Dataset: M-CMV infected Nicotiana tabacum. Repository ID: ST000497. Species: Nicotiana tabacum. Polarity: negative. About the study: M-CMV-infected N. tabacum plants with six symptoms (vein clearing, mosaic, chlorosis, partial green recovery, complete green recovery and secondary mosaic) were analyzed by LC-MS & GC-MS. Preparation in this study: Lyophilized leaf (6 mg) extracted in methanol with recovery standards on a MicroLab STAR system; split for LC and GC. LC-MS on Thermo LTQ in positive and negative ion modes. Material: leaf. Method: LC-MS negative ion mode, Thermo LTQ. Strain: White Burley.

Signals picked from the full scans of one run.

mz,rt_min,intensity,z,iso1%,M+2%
270.6,5.46,2.2e4,-,-,-
269.4,5.46,1.9e4,-,-,-
555.5,5.47,2.8e4,1,32,12
819.7,5.47,2.2e4,1,52,27
242.3,5.47,1.8e4,1,28,-
157.2,5.47,1.2e4,-,-,-
738.7,5.47,5.8e3,-,-,-
935.4,5.47,1.9e5,1,51,-
481.5,5.47,1.3e5,1,30,-
241.4,5.47,4.5e4,-,-,-
957.4,5.47,7.5e3,1,53,-
279.4,5.48,3.0e5,1,17,-
953.5,5.48,1.1e4,-,-,-
483.4,5.49,2.0e5,1,25,-
339.4,5.49,1.0e5,1,22,9
401.0,5.49,1.8e4,1,25,-
613.5,5.49,1.2e4,-,-,-
394.4,5.49,1.1e4,-,-,-
909.4,5.49,7.0e3,-,-,-
455.5,5.49,5.4e3,-,-,-
297.4,5.49,1.1e4,-,-,-
337.4,5.49,9.9e3,-,-,-
447.5,5.50,1.9e4,-,-,-
495.5,5.50,6.8e3,1,52,-
291.4,5.50,6.0e3,-,-,-
675.4,5.51,2.6e5,1,35,9
646.8,5.51,1.4e4,-,-,-
697.5,5.51,1.2e4,-,-,-
371.4,5.51,5.5e3,-,-,-
571.5,5.52,2.7e4,1,35,-
205.2,5.52,4.0e4,1,13,-
409.4,5.52,3.9e4,1,19,-
487.3,5.52,1.2e4,-,-,-
267.4,5.52,1.1e4,1,19,-
373.0,5.52,8.9e3,-,-,-
367.5,5.52,8.5e3,-,-,-
483.4,5.53,1.5e5,1,21,-
461.4,5.53,6.4e4,1,27,5
489.5,5.53,4.5e4,1,32,7
373.5,5.53,1.2e4,1,30,-
699.6,5.53,9.8e3,1,47,-
375.4,5.53,5.8e3,1,30,-
372.7,5.53,5.4e3,-,-,-
305.2,5.54,3.3e5,1,23,3
286.6,5.54,2.0e5,1,18,-
284.6,5.54,1.3e4,-,-,-
886.7,5.54,1.2e4,-,-,-
381.4,5.54,9.6e3,1,24,-
763.7,5.54,7.8e3,1,59,-
750.5,5.54,6.3e3,1,73,-
329.0,5.54,5.9e3,-,-,-
712.6,5.54,1.2e5,1,46,12
725.6,5.54,8.6e3,-,-,-
726.7,5.54,7.5e3,-,-,-
697.7,5.54,7.3e3,-,-,-
816.1,5.54,5.8e3,-,-,-
396.4,5.55,1.4e4,1,26,-
587.4,5.55,7.6e3,-,-,-
847.4,5.55,6.8e3,-,-,-
857.7,5.55,5.9e3,-,-,-
698.5,5.55,5.4e3,-,-,-
255.3,5.56,1.5e6,1,17,2
473.5,5.56,4.9e5,1,34,6
675.3,5.56,2.2e5,1,36,-
534.9,5.56,6.5e4,1,31,-
534.2,5.56,1.3e4,-,-,-
922.9,5.56,1.1e4,-,-,-
804.7,5.56,1.0e4,1,38,-
741.6,5.56,1.0e4,1,54,-
875.6,5.56,9.0e3,-,-,-
601.3,5.56,7.4e3,1,28,-
435.5,5.56,7.0e3,-,-,-
918.4,5.56,6.4e3,1,62,24
509.5,5.56,2.6e4,1,37,-
685.6,5.56,1.8e4,-,-,-
301.1,5.56,1.1e4,1,25,-
748.6,5.56,8.9e3,-,-,-
592.2,5.56,8.1e3,-,-,-
839.6,5.57,6.2e4,1,53,21
423.4,5.58,1.1e4,1,33,27
712.0,5.58,1.0e4,-,-,-
686.7,5.58,7.3e3,-,-,-
495.5,5.58,6.5e3,1,51,-
757.6,5.58,5.3e3,-,-,-
281.4,5.59,4.1e5,1,19,-
513.3,5.59,9.6e4,1,27,7
476.5,5.59,1.8e4,1,28,-
830.1,5.59,1.2e4,-,-,-
952.9,5.59,6.7e3,-,-,-
512.6,5.60,9.8e3,-,-,-
437.4,5.61,3.2e4,1,22,8
591.6,5.61,5.6e3,-,-,-
745.7,5.61,6.3e4,1,44,17
743.6,5.61,1.8e4,1,61,-
592.2,5.61,1.3e4,1,21,-
302.6,5.62,3.6e4,1,19,7
347.5,5.62,3.5e4,-,-,-
887.2,5.62,2.6e4,1,53,25
953.5,5.62,2.1e4,1,71,-
791.7,5.62,1.6e4,-,-,-
